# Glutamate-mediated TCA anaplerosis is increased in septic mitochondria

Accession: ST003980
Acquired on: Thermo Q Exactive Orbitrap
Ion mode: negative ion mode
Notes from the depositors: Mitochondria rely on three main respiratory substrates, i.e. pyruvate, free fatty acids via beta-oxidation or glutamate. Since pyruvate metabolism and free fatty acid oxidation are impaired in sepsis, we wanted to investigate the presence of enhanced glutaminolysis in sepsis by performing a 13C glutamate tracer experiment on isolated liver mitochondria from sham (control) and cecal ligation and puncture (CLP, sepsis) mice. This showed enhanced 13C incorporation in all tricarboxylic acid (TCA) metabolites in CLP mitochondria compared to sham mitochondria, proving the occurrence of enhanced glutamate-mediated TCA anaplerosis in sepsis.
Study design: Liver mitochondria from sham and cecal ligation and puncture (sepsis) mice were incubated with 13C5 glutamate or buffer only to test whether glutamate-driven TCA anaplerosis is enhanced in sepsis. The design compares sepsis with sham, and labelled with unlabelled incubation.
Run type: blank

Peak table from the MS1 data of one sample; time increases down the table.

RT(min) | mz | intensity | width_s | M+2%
29.03 | 663.496 | 1.2e6 | 4 | -
29.04 | 142.124 | 1.4e7 | 7 | -
29.04 | 354.266 | 9.8e6 | 12 | -
29.04 | 307.190 | 3.2e6 | 5 | -
29.04 | 518.387 | 2.5e6 | 4 | -
29.04 | 256.201 | 1.6e6 | 9 | -
29.04 | 381.266 | 1.5e6 | 6 | -
29.05 | 443.318 | 1.4e7 | 5 | 5
29.05 | 149.061 | 1.3e7 | 7 | -
29.05 | 663.532 | 4.4e6 | 5 | -
29.06 | 347.244 | 2.8e6 | 6 | -
29.06 | 535.377 | 2.2e6 | 5 | -
29.07 | 129.092 | 1.1e7 | 5 | -
29.07 | 257.132 | 7.4e6 | 6 | 32
29.07 | 524.397 | 5.6e6 | 5 | -
29.07 | 313.214 | 5.4e6 | 6 | -
29.07 | 353.282 | 4.9e6 | 14 | -
29.07 | 150.002 | 2.2e6 | 9 | -
29.07 | 349.191 | 1.3e6 | 7 | -
29.08 | 128.108 | 1.3e7 | 2 | -
29.08 | 238.146 | 1.2e7 | 6 | -
29.08 | 270.208 | 6.3e6 | 8 | -
29.08 | 101.025 | 2.4e6 | 8 | -
29.08 | 351.302 | 1.6e6 | 7 | -
29.08 | 303.159 | 1.3e6 | 6 | -
29.09 | 413.303 | 2.3e6 | 9 | -
29.09 | 491.351 | 1.6e6 | 11 | -
29.09 | 221.163 | 1.3e6 | 7 | -
29.09 | 297.208 | 3.7e6 | 9 | -
29.09 | 221.161 | 3.3e6 | 3 | -
29.09 | 227.166 | 2.0e6 | 7 | -
29.09 | 685.549 | 1.4e6 | 6 | -
29.09 | 825.629 | 1.3e6 | 4 | -
29.10 | 401.303 | 4.4e6 | 7 | -
29.10 | 240.234 | 3.1e6 | 6 | -
29.10 | 377.225 | 2.7e6 | 5 | -
29.10 | 453.333 | 1.9e6 | 6 | -
29.10 | 686.496 | 1.7e6 | 3 | -
29.11 | 755.589 | 4.9e6 | 4 | 12
29.11 | 499.377 | 2.1e6 | 6 | -
29.11 | 267.281 | 1.8e6 | 6 | -
29.11 | 419.106 | 1.4e6 | 6 | -
29.11 | 389.259 | 1.2e6 | 11 | -
29.12 | 311.199 | 4.8e6 | 5 | -
29.12 | 359.085 | 4.5e6 | 6 | -
29.12 | 419.233 | 4.2e6 | 5 | 25
29.12 | 307.193 | 2.9e6 | 7 | -
29.12 | 723.600 | 2.6e6 | 3 | -
29.12 | 387.243 | 2.3e6 | 6 | 34
29.12 | 328.250 | 1.7e6 | 8 | -
29.12 | 317.199 | 1.5e6 | 6 | -
29.12 | 268.229 | 1.5e6 | 6 | -
29.12 | 394.217 | 1.5e6 | 7 | -
29.13 | 365.282 | 7.4e6 | 5 | -
29.13 | 129.112 | 4.2e6 | 6 | -
29.13 | 293.188 | 1.9e6 | 5 | -
29.13 | 607.507 | 1.8e6 | 6 | -
29.13 | 262.182 | 1.8e6 | 13 | -
29.13 | 329.201 | 1.4e6 | 6 | -
29.13 | 352.264 | 1.3e6 | 5 | -
29.14 | 429.335 | 1.7e6 | 6 | -
29.15 | 243.197 | 2.5e6 | 7 | -
29.15 | 421.236 | 1.9e6 | 6 | -
29.15 | 279.209 | 1.7e6 | 7 | -
29.15 | 322.240 | 1.4e6 | 9 | -
29.15 | 745.512 | 1.2e6 | 3 | -
29.16 | 361.250 | 1.3e7 | 5 | 3
29.16 | 208.135 | 7.1e6 | 5 | -
29.16 | 415.330 | 5.5e6 | 5 | -
29.16 | 229.182 | 4.9e6 | 10 | -
29.16 | 355.309 | 4.3e6 | 5 | -
29.16 | 198.187 | 2.3e6 | 6 | -
29.16 | 168.091 | 1.2e6 | 5 | -
29.17 | 318.220 | 1.4e6 | 6 | -
29.18 | 272.224 | 5.7e6 | 7 | -
29.18 | 330.266 | 2.1e6 | 7 | -
29.18 | 346.251 | 1.5e6 | 7 | -
29.18 | 313.251 | 1.4e6 | 16 | -
29.19 | 393.252 | 3.6e6 | 5 | -
29.19 | 257.213 | 3.6e6 | 6 | -
29.19 | 325.149 | 1.5e6 | 7 | -
29.19 | 281.140 | 1.3e6 | 5 | -
29.19 | 393.277 | 1.3e6 | 6 | -
29.19 | 338.271 | 1.3e6 | 6 | -
29.20 | 326.235 | 1.5e7 | 6 | -
29.20 | 266.213 | 6.6e6 | 6 | -
29.20 | 343.297 | 5.3e6 | 5 | -
29.20 | 300.219 | 3.0e6 | 5 | -
29.20 | 469.366 | 1.9e6 | 6 | -
29.20 | 416.303 | 1.5e6 | 9 | 41
29.20 | 405.277 | 1.3e6 | 7 | -
29.21 | 371.293 | 4.9e6 | 9 | -
29.21 | 320.224 | 1.8e6 | 5 | -
29.21 | 269.261 | 1.2e6 | 10 | -
29.22 | 306.208 | 3.4e6 | 6 | -
29.23 | 341.245 | 1.7e6 | 6 | -
29.24 | 186.159 | 1.4e6 | 6 | -
29.25 | 371.245 | 6.8e6 | 6 | -
29.26 | 352.214 | 1.9e6 | 6 | -
29.27 | 385.272 | 3.9e6 | 6 | -
29.27 | 268.193 | 2.8e6 | 8 | -
29.27 | 267.281 | 1.9e6 | 6 | -
29.27 | 277.229 | 1.4e6 | 6 | -
29.28 | 129.092 | 1.0e7 | 5 | -
29.28 | 284.224 | 3.4e6 | 7 | -
29.28 | 453.333 | 2.1e6 | 5 | -
29.29 | 354.266 | 1.5e7 | 6 | 2
29.29 | 411.288 | 3.2e6 | 7 | -
29.29 | 169.124 | 1.5e6 | 6 | -
29.29 | 384.238 | 1.5e6 | 5 | -
29.29 | 477.299 | 1.3e6 | 5 | -
29.29 | 369.277 | 1.2e7 | 6 | -
29.29 | 499.377 | 4.3e6 | 5 | -
29.29 | 309.256 | 3.7e6 | 6 | -
29.29 | 365.246 | 2.6e6 | 6 | -
29.29 | 251.166 | 1.5e6 | 7 | -
29.29 | 254.250 | 1.5e6 | 5 | -
29.29 | 347.271 | 1.3e6 | 6 | -
29.30 | 337.287 | 5.3e6 | 7 | -
29.30 | 323.154 | 3.3e6 | 11 | -
29.30 | 111.082 | 2.7e6 | 7 | -
29.30 | 405.254 | 1.5e6 | 7 | -
29.30 | 333.229 | 1.3e6 | 8 | -
29.31 | 243.191 | 1.2e7 | 5 | 5
29.31 | 399.324 | 5.7e6 | 10 | -
29.31 | 350.235 | 5.1e6 | 13 | -
29.31 | 203.129 | 3.9e6 | 7 | -
29.31 | 196.135 | 1.9e6 | 9 | -
29.31 | 423.360 | 1.8e6 | 6 | -
29.33 | 455.387 | 1.8e6 | 10 | -
29.33 | 368.329 | 1.5e6 | 5 | -
29.33 | 296.224 | 1.3e6 | 10 | -
29.34 | 228.161 | 9.1e6 | 6 | -
29.34 | 271.192 | 3.7e6 | 7 | -
29.34 | 322.240 | 3.2e6 | 6 | -
29.34 | 277.182 | 2.7e6 | 6 | -
29.34 | 387.288 | 1.9e6 | 5 | -
29.34 | 392.293 | 1.7e6 | 60 | -
29.34 | 351.238 | 1.4e6 | 11 | -
29.34 | 379.217 | 1.3e6 | 14 | -
29.34 | 493.403 | 1.3e6 | 3 | -
29.35 | 381.277 | 2.8e6 | 6 | -
29.36 | 401.340 | 2.6e6 | 88 | -
29.37 | 194.119 | 3.1e6 | 5 | -
29.37 | 287.224 | 2.2e6 | 10 | -
29.37 | 281.213 | 1.2e6 | 5 | -
29.38 | 222.151 | 4.2e6 | 5 | -
29.38 | 347.235 | 3.8e6 | 5 | -
29.38 | 485.361 | 1.4e6 | 5 | -
29.39 | 375.266 | 9.1e6 | 5 | 3
29.39 | 342.229 | 3.2e6 | 11 | -
29.39 | 265.161 | 1.8e6 | 5 | -
29.39 | 154.088 | 1.6e6 | 7 | -
29.39 | 339.121 | 1.5e6 | 7 | -
29.39 | 307.159 | 1.4e6 | 6 | -
29.40 | 265.142 | 5.4e6 | 3 | -
29.40 | 313.214 | 2.3e6 | 6 | -
29.41 | 96.960 | 9.3e6 | 4 | -
29.41 | 96.960 | 4.0e6 | 3 | -
29.41 | 415.319 | 3.5e6 | 9 | -
29.41 | 241.182 | 2.6e6 | 7 | -
29.41 | 417.277 | 1.9e6 | 7 | -
29.41 | 266.412 | 1.2e6 | 4 | -
29.42 | 347.152 | 2.6e6 | 6 | -
29.42 | 732.512 | 1.2e6 | 4 | -
29.42 | 263.894 | 1.2e6 | 7 | -
29.43 | 621.453 | 2.8e6 | 6 | -
29.43 | 79.957 | 2.5e6 | 7 | -
29.43 | 667.287 | 1.9e6 | 6 | 21
29.44 | 291.161 | 2.8e6 | 6 | -
29.44 | 335.212 | 1.8e6 | 7 | -
29.44 | 325.185 | 1.3e6 | 9 | -
29.45 | 299.235 | 7.3e6 | 7 | -
29.45 | 241.193 | 2.4e6 | 7 | -
29.45 | 181.124 | 1.2e6 | 15 | -
29.46 | 185.155 | 1.3e7 | 10 | -
29.46 | 355.250 | 1.5e6 | 6 | -
29.46 | 409.308 | 1.4e6 | 6 | -
29.47 | 334.240 | 3.2e6 | 5 | -
29.47 | 360.276 | 1.9e6 | 6 | -
29.47 | 367.181 | 1.6e6 | 6 | -
29.47 | 293.213 | 1.2e6 | 15 | -
29.48 | 283.192 | 3.4e6 | 5 | -
29.48 | 508.414 | 2.9e6 | 4 | -
29.48 | 254.250 | 2.5e6 | 5 | -
29.48 | 301.203 | 1.7e6 | 5 | -
29.48 | 262.182 | 1.6e6 | 6 | -
29.49 | 311.118 | 2.5e6 | 5 | -
29.49 | 326.271 | 2.3e6 | 5 | -
29.49 | 495.324 | 2.0e6 | 6 | -
29.49 | 327.339 | 1.8e6 | 4 | -
29.49 | 315.230 | 1.6e6 | 7 | -
29.49 | 411.361 | 1.4e6 | 26 | -
29.49 | 298.240 | 1.2e6 | 6 | -
29.49 | 397.272 | 1.2e6 | 31 | -
29.49 | 354.266 | 5.1e6 | 6 | -
29.49 | 243.197 | 2.3e6 | 5 | -
29.49 | 493.403 | 2.2e6 | 5 | -
29.49 | 332.224 | 2.2e6 | 7 | -
29.49 | 355.196 | 1.7e6 | 5 | -
